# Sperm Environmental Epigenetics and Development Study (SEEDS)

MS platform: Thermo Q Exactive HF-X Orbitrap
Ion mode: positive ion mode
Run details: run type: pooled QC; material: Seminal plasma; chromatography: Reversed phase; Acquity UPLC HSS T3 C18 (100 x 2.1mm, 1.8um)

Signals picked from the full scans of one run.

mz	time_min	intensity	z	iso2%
134.118	13.16	1.9e7	-	-
163.977	13.16	1.8e7	-	-
181.038	13.16	1.2e7	-	-
403.246	13.16	1.2e7	1	-
199.011	13.16	9.1e6	-	-
122.975	13.16	8.8e6	-	-
345.242	13.16	6.4e6	1	-
327.232	13.16	4.3e6	-	-
363.253	13.16	3.6e6	-	-
233.070	13.16	1.5e6	-	-
260.001	13.16	1.0e6	-	-
357.204	13.21	1.0e7	-	-
134.997	13.21	6.3e6	-	-
103.978	13.24	1.8e6	-	-
296.220	13.27	2.8e6	-	-
228.196	13.27	2.1e6	-	-
353.230	13.29	1.9e7	1	-
295.227	13.29	4.1e6	-	-
310.235	13.29	2.4e6	-	-
405.261	13.29	1.9e6	-	-
168.980	13.32	2.0e7	-	-
134.118	13.32	2.0e7	-	-
196.003	13.32	1.9e7	-	-
256.227	13.32	2.9e6	-	-
209.154	13.32	2.0e6	-	-
278.209	13.32	1.6e6	-	-
120.979	13.35	2.6e7	-	-
118.979	13.35	1.9e7	-	-
173.029	13.37	1.2e7	-	-
311.219	13.37	6.5e6	-	-
387.214	13.37	1.0e6	-	-
191.180	13.40	1.3e7	-	-
135.117	13.40	7.0e6	-	-
153.128	13.40	6.5e6	-	-
109.101	13.40	2.1e6	-	-
95.086	13.40	2.0e6	-	-
251.198	13.40	1.3e6	-	-
370.205	13.42	2.7e6	-	-
359.219	13.42	1.5e6	-	-
269.172	13.45	1.9e6	-	-
239.127	13.48	1.3e6	-	-
116.984	13.48	1.3e6	-	-
191.180	13.55	1.4e7	-	-
299.162	13.55	1.2e7	-	-
209.190	13.55	9.9e6	-	-
223.206	13.55	9.8e6	-	-
135.117	13.55	7.1e6	-	-
153.128	13.55	6.5e6	1	-
221.117	13.55	4.3e6	-	-
383.219	13.55	2.0e6	-	-
161.096	13.55	2.0e6	-	-
121.101	13.55	1.5e6	-	-
107.086	13.55	1.1e6	-	-
241.177	13.58	6.8e6	-	-
272.295	13.58	3.8e6	-	-
209.154	13.58	1.5e6	-	-
163.988	13.61	1.5e7	-	-
293.209	13.63	2.9e6	-	-
168.980	13.66	2.2e7	-	-
134.118	13.66	2.1e7	-	-
99.080	13.66	1.6e7	-	-
182.024	13.66	1.4e7	-	-
132.958	13.66	1.1e7	-	-
129.030	13.66	9.1e6	-	-
133.035	13.66	7.8e6	-	-
177.007	13.66	5.9e6	-	-
149.998	13.66	5.3e6	-	-
201.043	13.66	4.9e6	-	-
136.004	13.66	3.2e6	-	-
151.016	13.66	9.3e5	-	-
120.979	13.68	2.8e7	-	-
181.038	13.71	1.2e7	-	-
135.033	13.74	3.7e6	-	-
272.295	13.74	2.8e6	-	-
332.331	13.74	1.0e6	-	-
134.036	13.76	9.3e5	-	-
134.118	13.79	2.2e7	-	-
277.180	13.79	1.5e7	-	-
299.162	13.79	8.8e6	-	-
316.285	13.79	3.6e6	-	-
331.188	13.79	3.5e6	-	-
337.075	13.79	2.2e6	-	-
161.096	13.79	1.7e6	-	-
151.005	13.81	2.2e7	-	-
132.958	13.81	1.0e7	1	-
235.169	13.84	2.4e7	-	-
337.235	13.87	2.6e6	-	-
221.151	13.89	1.1e6	-	-
219.138	13.89	1.0e6	-	-
219.174	13.95	5.8e6	-	-
138.984	13.95	1.2e6	-	-
335.219	13.95	9.4e5	-	-
293.127	13.97	9.6e5	-	-
301.141	14.00	3.0e6	-	-
149.023	14.00	2.8e6	-	-
381.261	14.00	2.1e6	-	-
129.030	14.02	9.3e6	-	-
281.172	14.02	4.1e6	-	-
134.118	14.05	2.2e7	-	-
118.979	14.05	1.9e7	-	-
140.076	14.05	6.1e6	-	-
191.086	14.05	4.5e6	-	-
118.979	14.16	1.8e7	-	-
221.154	14.16	1.1e6	-	-
291.193	14.16	9.3e5	-	-
365.136	14.18	7.5e6	-	-
243.136	14.18	4.7e6	-	-
163.075	14.18	3.2e6	-	-
161.096	14.18	3.0e6	-	-
289.177	14.18	1.9e6	-	-
159.117	14.18	1.2e6	-	-
255.193	14.21	4.8e6	-	-
339.250	14.26	1.1e7	-	-
337.235	14.26	3.7e6	-	-
118.979	14.29	1.9e7	-	-
121.987	14.29	8.7e6	-	-
91.054	14.31	1.7e7	-	-
313.143	14.31	1.4e7	-	-
172.979	14.31	2.1e6	-	-
342.337	14.34	1.6e6	-	-
291.229	14.37	2.2e6	-	-
279.159	14.39	2.9e7	1	-
132.958	14.39	1.1e7	-	-
205.086	14.39	3.2e6	-	-
281.172	14.39	1.5e6	-	-
195.065	14.39	1.3e6	-	-
134.997	14.47	3.9e6	-	-
339.193	14.47	2.6e6	-	-
273.182	14.50	9.5e5	-	-
339.250	14.52	1.4e7	-	-
219.174	14.52	5.9e6	-	-
313.274	14.52	3.9e6	-	-
131.962	14.52	3.4e6	-	-
293.208	14.52	3.0e6	1	-
281.247	14.52	2.3e6	-	-
285.242	14.52	1.0e6	-	-
289.177	14.55	2.1e6	-	-
134.118	14.58	2.5e7	-	-
168.980	14.58	2.5e7	-	-
163.988	14.58	1.6e7	-	-
122.975	14.58	1.2e7	-	-
129.030	14.58	1.1e7	1	-
154.956	14.58	5.1e6	-	-
165.061	14.58	2.3e6	-	-
93.055	14.58	1.9e6	-	-
217.016	14.58	1.4e6	-	-
150.008	14.58	9.9e5	-	-
83.060	14.60	1.1e7	-	-
372.347	14.63	4.8e6	1	-
269.209	14.66	1.8e6	-	-
295.224	14.71	2.0e6	-	-
87.080	14.76	1.7e7	-	-
73.065	14.76	1.1e7	-	-
269.209	14.79	3.7e6	-	-
441.240	14.79	2.5e6	1	-
463.222	14.79	1.5e6	1	-
279.232	14.81	9.5e5	-	-
315.193	14.84	2.0e6	-	-
263.237	14.84	1.3e6	1	-
155.010	14.84	9.6e5	-	-
439.222	14.87	4.6e6	1	-
417.240	14.87	4.0e6	1	-
344.316	14.87	2.1e6	-	-
313.235	14.87	1.5e6	-	-
117.982	14.87	1.1e6	-	-
118.979	14.89	1.7e7	-	-
343.224	14.92	5.1e6	-	-
303.232	14.92	4.9e6	-	-
370.368	14.92	1.2e6	-	-
168.980	14.95	2.5e7	-	-
151.005	14.95	2.1e7	-	-
163.988	14.95	1.5e7	1	-
153.959	14.95	1.8e6	-	-
196.014	14.95	1.0e6	-	-
134.118	14.97	2.5e7	-	-
73.065	15.00	1.2e7	-	-
199.169	15.03	7.8e6	-	-
111.117	15.03	7.6e6	-	-
87.080	15.05	2.6e7	-	-
397.293	15.05	1.6e6	-	-
116.986	15.08	2.8e7	-	-
168.980	15.10	2.5e7	-	-
163.988	15.10	1.5e7	-	-
73.065	15.10	1.3e7	-	-
425.215	15.10	1.3e7	1	-
129.030	15.10	1.2e7	-	-
182.024	15.10	1.1e7	-	-
395.277	15.10	2.4e6	-	-
156.953	15.10	1.6e6	-	-
297.242	15.10	1.1e6	-	-
319.224	15.13	3.8e6	1	-
369.352	15.13	3.3e6	1	-
321.240	15.13	2.4e6	1	-
311.219	15.13	1.7e6	-	-
305.247	15.16	4.0e6	-	-
283.224	15.16	3.3e6	-	-
163.988	15.21	1.5e7	-	-
118.979	15.24	1.5e7	-	-
757.867	15.24	1.0e6	2	-
121.987	15.26	9.6e6	-	-
134.118	15.29	2.7e7	-	-
283.224	15.29	3.3e6	-	-
172.979	15.29	1.3e6	-	-
759.864	15.32	1.8e6	2	-
327.251	15.34	1.4e6	-	-
331.224	15.37	1.2e6	-	-
760.864	15.37	1.2e6	-	-
118.979	15.40	1.6e7	-	-
163.988	15.40	1.4e7	-	-
80.948	15.40	2.7e6	-	-
307.224	15.40	1.3e6	-	-
134.118	15.42	2.9e7	-	-
168.980	15.42	2.6e7	-	-
129.030	15.42	1.3e7	-	-
228.232	15.42	2.9e6	-	-
375.250	15.42	1.3e6	-	-
759.367	15.42	1.0e6	-	-
321.240	15.45	1.0e7	1	-
419.277	15.48	9.7e5	-	-
365.193	15.50	3.8e6	-	-
313.274	15.53	2.6e6	-	-
129.030	15.56	1.4e7	-	-
297.240	15.56	4.5e6	-	-
425.110	15.64	1.0e6	-	-
267.647	15.66	1.3e7	-	-
184.073	15.66	1.5e6	-	-
167.983	15.69	1.1e7	-	-
313.274	15.69	5.8e6	-	-
311.255	15.69	2.4e6	-	-
297.240	15.71	4.8e6	-	-
339.289	15.71	3.0e6	-	-
151.005	15.74	1.7e7	-	-
107.049	15.74	3.7e6	1	-
427.246	15.74	2.3e6	-	-
168.980	15.76	2.6e7	-	-
553.460	15.76	3.0e6	1	-
151.005	15.79	1.8e7	-	-
121.987	15.90	1.1e7	-	-
168.980	15.92	2.6e7	-	-
652.516	15.98	3.3e6	-	-
167.983	16.00	2.2e7	-	-
101.096	16.00	2.0e7	-	-
415.222	16.03	9.1e6	1	-
393.240	16.03	6.4e6	1	-
155.011	16.03	1.9e6	-	-
98.984	16.03	1.8e6	-	-
337.271	16.06	1.3e7	-	-
378.334	16.06	3.4e6	-	-
297.279	16.06	2.6e6	-	-
311.256	16.06	2.1e6	-	-
338.342	16.06	1.8e6	-	-
437.204	16.06	1.4e6	-	-
335.256	16.08	1.6e6	-	-
199.011	16.10	1.8e7	-	-
122.975	16.10	1.5e7	-	-
435.306	16.10	1.9e6	-	-
129.030	16.13	2.0e7	-	-
434.305	16.13	1.4e6	-	-
271.263	16.18	2.4e7	-	-
95.086	16.18	1.6e7	-	-
359.244	16.18	1.4e7	-	-
525.379	16.18	1.3e7	-	-
341.268	16.18	1.3e7	-	-
109.101	16.18	9.8e6	-	-
433.209	16.18	9.8e6	-	-
431.209	16.18	6.6e6	-	-
81.070	16.18	5.1e6	-	-
78.317	16.18	4.6e6	-	-
337.292	16.18	4.4e6	-	-
415.237	16.18	3.4e6	-	-
434.207	16.18	3.3e6	-	-
435.205	16.18	3.3e6	-	-
787.670	16.18	3.2e6	1	-
443.256	16.18	3.0e6	-	-
137.133	16.18	2.9e6	-	-
184.073	16.18	2.2e6	-	-
83.086	16.18	2.0e6	-	-
156.100	16.18	1.3e6	-	-
465.237	16.18	1.2e6	-	-
88.315	16.20	8.6e6	-	-
122.975	16.22	1.5e7	-	-
524.372	16.25	2.3e7	-	-
121.987	16.25	1.1e7	-	-
435.806	16.25	1.2e6	1	-
835.668	16.28	1.6e6	1	-
129.030	16.33	2.4e7	-	-
305.247	16.33	8.1e6	-	-
199.011	16.38	1.7e7	-	-
118.979	16.38	1.3e7	-	-
357.300	16.38	3.3e6	-	-
265.253	16.38	2.5e6	-	-
325.271	16.38	1.9e6	-	-
151.005	16.41	1.8e7	-	-
122.975	16.41	1.7e7	-	-
157.084	16.41	1.1e7	-	-
129.030	16.43	2.9e7	-	-
192.009	16.43	1.3e7	-	-
167.988	16.43	2.6e6	-	-
367.282	16.46	1.1e7	-	-
667.528	16.51	1.9e6	1	-
612.557	16.51	1.6e6	1	-
577.520	16.54	7.9e6	1	9
313.274	16.54	5.5e6	1	-
339.289	16.54	4.2e6	1	-
122.975	16.59	1.9e7	1	-
121.987	16.59	1.3e7	-	-
122.985	16.59	3.1e6	-	-
157.084	16.62	1.3e7	-	-
387.275	16.67	8.4e6	2	-
459.240	16.67	5.6e6	1	-
462.238	16.67	5.6e6	-	-
369.352	16.67	4.1e6	1	-
463.235	16.67	3.4e6	-	-
81.070	16.67	2.1e6	-	-
267.268	16.69	2.3e7	1	-
299.294	16.69	9.7e6	-	-
461.241	16.69	9.6e6	-	-
95.086	16.69	7.4e6	-	-
365.324	16.69	4.0e6	-	-
109.101	16.69	3.6e6	-	-
435.306	16.69	3.0e6	-	-
123.117	16.69	2.3e6	-	-
156.100	16.69	1.9e6	-	-
137.133	16.69	1.4e6	-	-
669.546	16.69	1.1e6	-	-
691.528	16.74	1.2e7	1	14
101.096	16.77	2.9e7	-	-
122.985	16.77	4.0e6	-	-
167.988	16.80	3.8e6	-	-
199.011	16.82	2.8e7	-	-
122.975	16.82	2.5e7	-	-
121.987	16.82	1.7e7	-	-
192.009	16.82	1.6e7	-	-
181.050	16.88	2.7e7	-	-
163.039	16.88	2.6e7	-	-
813.686	16.88	6.8e6	1	-
435.805	16.88	1.6e6	2	-
435.306	16.88	1.4e6	-	-
393.297	16.90	2.6e7	-	-
835.668	16.90	2.1e6	1	-
434.306	16.90	1.0e6	2	-
121.987	16.93	2.0e7	-	-
192.009	16.93	2.0e7	-	-
122.985	16.93	5.4e6	-	-
695.574	16.93	2.0e6	1	-
850.670	17.01	2.1e6	1	-
121.987	17.03	2.4e7	-	-
341.305	17.03	1.1e7	-	-
167.988	17.03	5.5e6	-	-
645.546	17.03	5.2e6	1	-
627.535	17.03	4.0e6	-	-
339.289	17.03	2.7e6	-	-
166.981	17.03	1.7e6	-	-
167.978	17.03	1.1e6	-	-
287.237	17.03	9.9e5	-	-
118.120	17.03	9.4e5	-	-
192.009	17.06	2.3e7	-	-
662.573	17.06	3.4e6	1	-
827.701	17.06	2.6e6	1	-
74.168	17.06	2.2e6	-	-
789.685	17.06	1.6e6	1	-
361.274	17.06	9.9e5	-	-
74.279	17.06	9.6e5	-	-
157.084	17.09	1.7e7	-	-
679.432	17.09	2.1e6	-	-
701.413	17.09	1.1e6	-	-
167.988	17.14	5.8e6	-	-
168.986	17.14	4.1e6	-	-
605.512	17.14	2.5e6	-	-
801.685	17.19	1.8e7	1	14
341.305	17.19	1.2e7	1	-
823.667	17.19	1.8e6	1	-
184.073	17.19	1.5e6	-	-
603.535	17.21	1.2e7	1	-
337.273	17.21	7.0e6	1	-
638.572	17.21	4.5e6	1	-
71.501	17.21	2.8e6	-	-
815.701	17.21	2.1e6	1	-
71.613	17.21	1.2e6	-	-
71.502	17.21	1.2e6	-	-
192.008	17.24	2.7e7	-	-
419.315	17.24	1.3e7	1	-
121.987	17.27	2.8e7	-	-
149.023	17.27	5.6e6	1	-
168.986	17.27	4.0e6	-	-
181.050	17.27	3.7e6	-	-
163.039	17.27	3.6e6	-	-
859.607	17.27	2.1e6	1	-
521.241	17.27	1.0e6	-	-
693.544	17.35	8.3e6	1	-
455.313	17.35	6.4e6	1	-
83.060	17.37	2.8e7	-	-
876.685	17.37	1.2e6	1	-
104.107	17.40	2.7e7	-	-
696.578	17.40	1.3e6	-	-
157.084	17.42	1.9e7	-	-
569.455	17.42	1.7e6	-	-
153.006	17.45	2.0e7	-	-
173.029	17.45	1.8e7	-	-
108.081	17.45	1.7e7	-	-
